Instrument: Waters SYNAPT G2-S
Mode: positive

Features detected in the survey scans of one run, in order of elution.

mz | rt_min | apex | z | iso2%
58.288 | 28.31 | 1.3e3 | - | -
58.306 | 28.31 | 1.2e3 | - | -
58.390 | 28.31 | 1.1e3 | - | -
1119.905 | 28.31 | 1.1e3 | - | -
58.378 | 28.31 | 1.1e3 | - | -
58.300 | 28.37 | 1.5e3 | - | -
58.291 | 28.37 | 1.4e3 | - | -
58.358 | 28.37 | 1.3e3 | - | -
58.365 | 28.37 | 1.1e3 | - | -
58.296 | 28.37 | 1.6e3 | - | -
58.401 | 28.37 | 1.5e3 | - | -
58.342 | 28.37 | 1.2e3 | - | -
58.317 | 28.37 | 1.2e3 | - | -
58.382 | 28.37 | 1.1e3 | - | -
58.444 | 28.37 | 1.1e3 | - | -
773.298 | 28.44 | 3.3e3 | - | -
1137.112 | 28.44 | 1.9e3 | - | -
73.110 | 28.46 | 1.2e3 | - | -
1136.912 | 28.48 | 1.2e3 | 1 | -
73.199 | 28.48 | 1.1e3 | - | -
962.733 | 28.48 | 4.8e3 | - | -
811.336 | 28.48 | 1.6e3 | - | -
963.736 | 28.51 | 2.8e3 | - | -
529.390 | 28.51 | 1.1e3 | - | -
927.451 | 28.53 | 1.6e3 | - | -
62.246 | 28.53 | 1.2e3 | - | -
868.302 | 28.53 | 5.0e3 | - | -
402.409 | 28.53 | 2.4e3 | 1 | -
870.303 | 28.53 | 2.2e3 | - | -
62.294 | 28.53 | 1.6e3 | - | -
62.306 | 28.53 | 1.2e3 | - | -
62.385 | 28.53 | 1.1e3 | - | -
62.260 | 28.54 | 1.8e3 | - | -
62.203 | 28.54 | 1.6e3 | - | -
62.271 | 28.54 | 1.6e3 | - | -
62.243 | 28.54 | 1.6e3 | - | -
62.265 | 28.54 | 1.2e3 | - | -
831.267 | 28.54 | 1.7e3 | - | -
62.302 | 28.54 | 1.6e3 | - | -
716.332 | 28.54 | 1.5e3 | - | -
1028.444 | 28.54 | 1.3e3 | - | -
62.275 | 28.54 | 1.3e3 | - | -
62.249 | 28.54 | 1.3e3 | - | -
62.411 | 28.54 | 1.1e3 | - | -
62.398 | 28.54 | 1.1e3 | - | -
792.396 | 28.54 | 1.0e3 | - | -
1154.318 | 28.59 | 1.7e3 | 1 | -
1154.121 | 28.59 | 1.1e3 | - | -
62.404 | 28.62 | 1.1e3 | - | -
62.321 | 28.62 | 1.1e3 | - | -
753.323 | 28.64 | 1.2e3 | - | -
829.264 | 28.65 | 3.4e3 | - | -
774.300 | 28.65 | 1.4e3 | - | -
893.411 | 28.68 | 1.2e3 | - | -
1090.411 | 28.68 | 1.1e3 | - | -
1171.321 | 28.70 | 1.7e3 | - | -
1171.722 | 28.72 | 1.2e3 | - | -
66.224 | 28.73 | 1.4e3 | - | -
310.310 | 28.73 | 4.4e3 | 1 | -
987.417 | 28.73 | 1.7e3 | - | -
1171.519 | 28.74 | 1.3e3 | 1 | -
1049.382 | 28.74 | 1.2e3 | 1 | -
66.315 | 28.74 | 1.1e3 | - | -
968.477 | 28.75 | 1.9e3 | 1 | -
66.284 | 28.75 | 1.9e3 | - | -
66.319 | 28.75 | 1.7e3 | - | -
66.257 | 28.75 | 1.3e3 | - | -
66.428 | 28.75 | 1.3e3 | - | -
66.354 | 28.75 | 1.3e3 | - | -
66.301 | 28.75 | 1.2e3 | - | -
537.251 | 28.75 | 1.2e3 | - | -
66.289 | 28.75 | 1.1e3 | - | -
537.165 | 28.75 | 2.7e3 | - | -
66.323 | 28.75 | 1.6e3 | - | -
66.268 | 28.75 | 1.5e3 | - | -
66.276 | 28.75 | 1.4e3 | - | -
66.401 | 28.75 | 1.3e3 | - | -
66.310 | 28.75 | 1.2e3 | - | -
66.209 | 28.78 | 1.4e3 | - | -
66.336 | 28.78 | 1.3e3 | - | -
66.306 | 28.78 | 1.3e3 | - | -
66.377 | 28.78 | 1.1e3 | - | -
66.236 | 28.78 | 1.1e3 | - | -
66.330 | 28.79 | 1.3e3 | - | -
66.272 | 28.79 | 1.1e3 | - | -
66.239 | 28.81 | 1.3e3 | - | -
1188.931 | 28.81 | 1.2e3 | - | -
66.213 | 28.81 | 1.2e3 | - | -
1188.332 | 28.81 | 1.1e3 | 1 | -
538.162 | 28.85 | 1.8e3 | 1 | -
1089.410 | 28.87 | 2.0e3 | - | -
831.266 | 28.87 | 1.6e3 | - | -
730.357 | 28.88 | 1.3e3 | - | -
536.164 | 28.90 | 4.8e3 | - | -
70.391 | 28.96 | 1.1e3 | - | -
70.439 | 28.96 | 1.9e3 | - | -
70.567 | 28.96 | 1.7e3 | - | -
70.367 | 28.96 | 1.6e3 | - | -
70.318 | 28.96 | 1.2e3 | - | -
70.423 | 28.97 | 1.5e3 | - | -
70.472 | 28.97 | 1.4e3 | - | -
70.300 | 28.97 | 1.3e3 | - | -
70.387 | 28.97 | 1.2e3 | - | -
70.348 | 28.97 | 1.2e3 | - | -
70.419 | 28.97 | 1.5e3 | - | -
70.499 | 28.97 | 1.1e3 | - | -
70.327 | 28.97 | 1.5e3 | - | -
70.443 | 28.97 | 1.4e3 | - | -
70.448 | 28.97 | 1.2e3 | - | -
70.356 | 28.97 | 1.2e3 | - | -
70.410 | 28.98 | 1.2e3 | - | -
70.375 | 28.98 | 1.2e3 | - | -
70.378 | 28.98 | 2.0e3 | - | -
70.414 | 28.98 | 1.3e3 | - | -
70.354 | 28.98 | 1.3e3 | - | -
70.339 | 28.98 | 1.2e3 | - | -
70.279 | 28.98 | 1.2e3 | - | -
70.399 | 29.00 | 1.7e3 | - | -
70.371 | 29.00 | 1.2e3 | - | -
70.435 | 29.00 | 1.4e3 | - | -
70.538 | 29.00 | 1.3e3 | - | -
70.342 | 29.00 | 1.2e3 | - | -
70.394 | 29.00 | 1.2e3 | - | -
70.382 | 29.01 | 2.3e3 | - | -
70.323 | 29.01 | 2.0e3 | - | -
70.430 | 29.01 | 1.6e3 | - | -
312.362 | 29.01 | 1.2e3 | - | -
70.286 | 29.01 | 1.2e3 | - | -
358.173 | 29.07 | 1.2e3 | - | -
771.300 | 29.13 | 1.1e3 | - | -
1087.409 | 29.15 | 3.2e3 | - | -
74.584 | 29.15 | 1.1e3 | - | -
74.595 | 29.15 | 1.5e3 | - | -
74.645 | 29.15 | 1.2e3 | - | -
964.713 | 29.15 | 1.1e3 | 1 | -
74.508 | 29.15 | 1.1e3 | - | -
715.332 | 29.17 | 3.8e3 | - | -
74.608 | 29.17 | 1.2e3 | - | -
74.701 | 29.17 | 1.2e3 | - | -
74.692 | 29.17 | 1.1e3 | - | -
74.637 | 29.17 | 2.0e3 | - | -
910.331 | 29.17 | 1.8e3 | - | -
74.612 | 29.17 | 1.6e3 | - | -
74.557 | 29.17 | 1.6e3 | - | -
74.783 | 29.17 | 1.4e3 | - | -
74.658 | 29.17 | 1.3e3 | - | -
74.541 | 29.17 | 1.2e3 | - | -
74.715 | 29.17 | 1.2e3 | - | -
74.795 | 29.17 | 1.1e3 | - | -
74.487 | 29.17 | 1.1e3 | - | -
74.632 | 29.18 | 1.4e3 | - | -
74.552 | 29.18 | 1.4e3 | - | -
74.649 | 29.18 | 1.3e3 | - | -
74.537 | 29.21 | 1.2e3 | - | -
870.303 | 29.22 | 1.7e3 | - | -
74.704 | 29.22 | 1.6e3 | - | -
74.620 | 29.22 | 1.1e3 | - | -
74.615 | 29.23 | 1.5e3 | - | -
74.603 | 29.23 | 1.4e3 | - | -
493.352 | 29.28 | 2.2e3 | - | -
967.486 | 29.28 | 1.1e3 | - | -
457.276 | 29.31 | 1.6e3 | 1 | -
832.635 | 29.33 | 1.3e3 | - | -
1020.773 | 29.34 | 2.1e3 | - | -
78.929 | 29.34 | 1.1e3 | - | -
78.977 | 29.34 | 1.1e3 | - | -
78.997 | 29.38 | 1.1e3 | - | -
78.952 | 29.38 | 1.5e3 | - | -
79.065 | 29.38 | 1.4e3 | - | -
368.424 | 29.38 | 1.2e3 | - | -
78.992 | 29.38 | 1.2e3 | - | -
78.970 | 29.38 | 1.0e3 | - | -
78.948 | 29.39 | 1.3e3 | - | -
78.900 | 29.40 | 2.1e3 | - | -
79.021 | 29.40 | 1.2e3 | - | -
78.941 | 29.40 | 1.2e3 | - | -
1100.351 | 29.40 | 1.2e3 | - | -
1047.385 | 29.40 | 3.4e3 | - | -
1088.411 | 29.40 | 2.9e3 | - | -
773.297 | 29.40 | 1.6e3 | - | -
987.418 | 29.40 | 1.6e3 | - | -
788.607 | 29.40 | 1.5e3 | 1 | -
78.913 | 29.40 | 1.3e3 | - | -
78.853 | 29.40 | 1.1e3 | - | -
528.389 | 29.40 | 2.7e3 | - | -
78.899 | 29.40 | 1.6e3 | - | -
78.870 | 29.40 | 1.5e3 | - | -
1027.442 | 29.40 | 1.4e3 | - | -
1021.776 | 29.40 | 1.2e3 | 1 | -
893.412 | 29.40 | 1.2e3 | - | -
78.878 | 29.40 | 1.1e3 | - | -
831.272 | 29.43 | 1.2e3 | - | -
926.449 | 29.44 | 2.4e3 | - | -
744.581 | 29.44 | 1.9e3 | 1 | -
388.393 | 29.44 | 1.1e3 | - | -
700.555 | 29.49 | 1.7e3 | 1 | -
83.349 | 29.56 | 1.2e3 | - | -
83.372 | 29.56 | 1.1e3 | - | -
1049.385 | 29.56 | 1.1e3 | - | -
656.529 | 29.57 | 3.6e3 | 1 | -
1112.497 | 29.57 | 1.1e3 | - | -
83.458 | 29.57 | 1.1e3 | - | -
83.305 | 29.58 | 1.2e3 | - | -
83.409 | 29.59 | 1.4e3 | - | -
83.291 | 29.59 | 1.3e3 | - | -
83.331 | 29.59 | 1.1e3 | - | -
83.430 | 29.59 | 1.1e3 | - | -
83.369 | 29.59 | 1.1e3 | - | -
83.311 | 29.59 | 1.3e3 | - | -
1112.359 | 29.59 | 1.3e3 | - | -
1112.638 | 29.59 | 1.3e3 | - | -
951.379 | 29.59 | 1.2e3 | - | -
986.417 | 29.60 | 1.6e3 | - | -
613.505 | 29.60 | 1.4e3 | - | -
730.357 | 29.60 | 1.3e3 | - | -
83.358 | 29.60 | 1.1e3 | - | -
612.503 | 29.62 | 3.7e3 | 1 | -
83.318 | 29.62 | 1.3e3 | - | -
633.431 | 29.62 | 1.2e3 | 1 | -
568.477 | 29.68 | 4.1e3 | 1 | -
524.450 | 29.68 | 3.0e3 | 1 | -
748.368 | 29.68 | 3.0e3 | - | -
589.406 | 29.68 | 1.3e3 | - | -
214.253 | 29.68 | 1.1e3 | - | -
545.380 | 29.70 | 1.3e3 | - | -
770.299 | 29.77 | 1.9e3 | - | -
811.336 | 29.77 | 1.3e3 | - | -
87.938 | 29.77 | 1.1e3 | - | -
1124.940 | 29.77 | 1.1e3 | - | -
87.856 | 29.78 | 1.1e3 | - | -
87.808 | 29.78 | 1.1e3 | - | -
892.413 | 29.81 | 1.9e3 | - | -
87.870 | 29.81 | 1.1e3 | - | -
986.416 | 29.81 | 2.1e3 | - | -
713.331 | 29.81 | 1.3e4 | - | -
87.863 | 29.81 | 1.1e3 | - | -
968.477 | 29.82 | 1.7e3 | - | -
1124.790 | 29.83 | 1.1e3 | - | -
730.357 | 29.87 | 1.2e3 | - | -
753.323 | 29.87 | 1.2e3 | - | -
969.476 | 29.87 | 1.1e3 | - | -
1049.387 | 29.91 | 1.1e3 | - | -
1137.071 | 29.93 | 1.2e3 | - | -
869.303 | 29.94 | 2.5e3 | - | -
92.400 | 29.94 | 1.2e3 | - | -
1048.384 | 29.95 | 2.4e3 | - | -
1137.220 | 29.95 | 1.3e3 | - | -
910.330 | 29.95 | 1.3e3 | 1 | 34
1137.509 | 29.95 | 1.2e3 | - | -
458.471 | 29.95 | 1.1e3 | - | -
1137.367 | 29.95 | 1.1e3 | - | -
397.160 | 29.98 | 1.1e3 | 1 | -
1067.311 | 30.02 | 1.2e3 | - | -
716.328 | 30.06 | 1.3e3 | - | -
831.275 | 30.06 | 1.2e3 | - | -
487.506 | 30.12 | 1.7e3 | - | -
50.742 | 30.12 | 1.5e3 | - | -
50.784 | 30.12 | 1.3e3 | - | -
1149.661 | 30.12 | 1.1e3 | - | -
1149.510 | 30.13 | 1.6e3 | - | -
242.284 | 30.14 | 2.3e3 | - | -
1089.411 | 30.14 | 2.1e3 | - | -
927.452 | 30.14 | 1.9e3 | - | -
50.746 | 30.14 | 1.0e3 | - | -
1027.447 | 30.14 | 1.4e3 | - | -
549.317 | 30.14 | 1.3e3 | - | -
50.760 | 30.14 | 1.2e3 | - | -
1049.384 | 30.14 | 1.2e3 | 1 | -
97.191 | 30.14 | 1.1e3 | - | -
486.502 | 30.15 | 4.6e3 | - | -
1149.373 | 30.15 | 1.4e3 | - | -
1149.226 | 30.15 | 1.2e3 | - | -
1151.348 | 30.21 | 2.0e3 | - | -
1149.662 | 30.21 | 1.9e3 | - | -
1151.514 | 30.21 | 1.4e3 | - | -
1087.409 | 30.25 | 3.3e3 | - | -
891.412 | 30.25 | 2.3e3 | - | -
928.451 | 30.25 | 1.3e3 | - | -
893.413 | 30.25 | 1.1e3 | - | -
988.419 | 30.25 | 1.1e3 | - | -
850.370 | 30.28 | 1.1e3 | - | -
926.449 | 30.29 | 2.5e3 | - | -
53.661 | 30.29 | 1.2e3 | - | -
53.680 | 30.29 | 1.1e3 | - | -
1068.314 | 30.30 | 1.1e3 | - | -
986.425 | 30.31 | 1.3e3 | - | -
53.664 | 30.31 | 1.3e3 | - | -
870.302 | 30.31 | 1.3e3 | - | -
1161.945 | 30.32 | 1.5e3 | - | -
831.266 | 30.32 | 1.4e3 | - | -
1161.513 | 30.32 | 1.1e3 | - | -
750.371 | 30.32 | 1.1e3 | - | -
1165.858 | 30.32 | 1.1e3 | - | -
1165.518 | 30.32 | 1.1e3 | - | -
829.264 | 30.32 | 2.6e3 | - | -
1161.660 | 30.32 | 1.6e3 | - | -
1067.313 | 30.32 | 1.2e3 | - | -
1161.806 | 30.36 | 1.7e3 | - | -
1161.524 | 30.36 | 1.7e3 | - | -
893.413 | 30.36 | 1.2e3 | - | -
1161.957 | 30.36 | 1.1e3 | - | -
1161.673 | 30.37 | 1.1e3 | - | -
101.958 | 30.37 | 1.1e3 | - | -
1161.373 | 30.38 | 1.3e3 | - | -
714.333 | 30.41 | 7.8e3 | - | -
1046.383 | 30.41 | 4.0e3 | - | -
769.297 | 30.41 | 3.0e3 | 1 | -
98.976 | 30.41 | 3.0e3 | - | -
749.371 | 30.41 | 1.8e3 | - | -
1028.445 | 30.41 | 1.4e3 | - | -
531.407 | 30.41 | 1.2e3 | - | -
50.763 | 30.44 | 1.2e3 | - | -
1180.193 | 30.46 | 1.3e3 | - | -
1180.024 | 30.46 | 1.3e3 | 2 | -
50.942 | 30.46 | 1.1e3 | - | -
50.843 | 30.46 | 1.0e3 | - | -
771.298 | 30.48 | 1.3e3 | - | -
50.840 | 30.48 | 1.2e3 | - | -
50.857 | 30.49 | 1.1e3 | - | -
926.449 | 30.49 | 1.9e3 | - | -
611.184 | 30.53 | 1.2e3 | - | -
893.416 | 30.53 | 1.1e3 | - | -
1173.952 | 30.57 | 1.5e3 | 1 | -
869.309 | 30.57 | 1.4e3 | - | -
1087.409 | 30.58 | 3.4e3 | - | -
1174.383 | 30.58 | 1.2e3 | - | -
1173.668 | 30.58 | 1.1e3 | - | -
610.183 | 30.58 | 2.1e3 | - | -
1173.812 | 30.60 | 1.4e3 | - | -
54.585 | 30.60 | 1.2e3 | - | -
792.396 | 30.61 | 1.1e3 | - | -
893.411 | 30.61 | 1.3e3 | - | -
1174.096 | 30.62 | 2.1e3 | - | -
1194.535 | 30.63 | 1.5e3 | - | -
986.421 | 30.63 | 1.4e3 | - | -
829.264 | 30.65 | 2.1e3 | - | -
1027.442 | 30.66 | 1.9e3 | 1 | -
1090.412 | 30.66 | 1.1e3 | - | -
969.478 | 30.74 | 1.5e3 | - | -
358.169 | 30.75 | 1.1e3 | - | -
1088.411 | 30.75 | 2.9e3 | - | -
967.476 | 30.77 | 2.6e3 | - | -
514.534 | 30.77 | 1.5e3 | - | -
927.451 | 30.83 | 1.4e3 | 1 | -
1028.452 | 30.84 | 1.2e3 | - | -
361.366 | 30.85 | 1.5e3 | - | -
968.478 | 30.88 | 2.1e3 | - | -
1089.413 | 30.94 | 1.2e3 | - | -
388.393 | 30.98 | 1.4e3 | - | -
850.364 | 30.98 | 1.1e3 | - | -
809.336 | 31.02 | 1.3e3 | - | -
473.317 | 31.04 | 1.1e3 | - | -
397.161 | 31.25 | 1.2e3 | - | -
413.136 | 31.38 | 1.1e3 | 1 | -
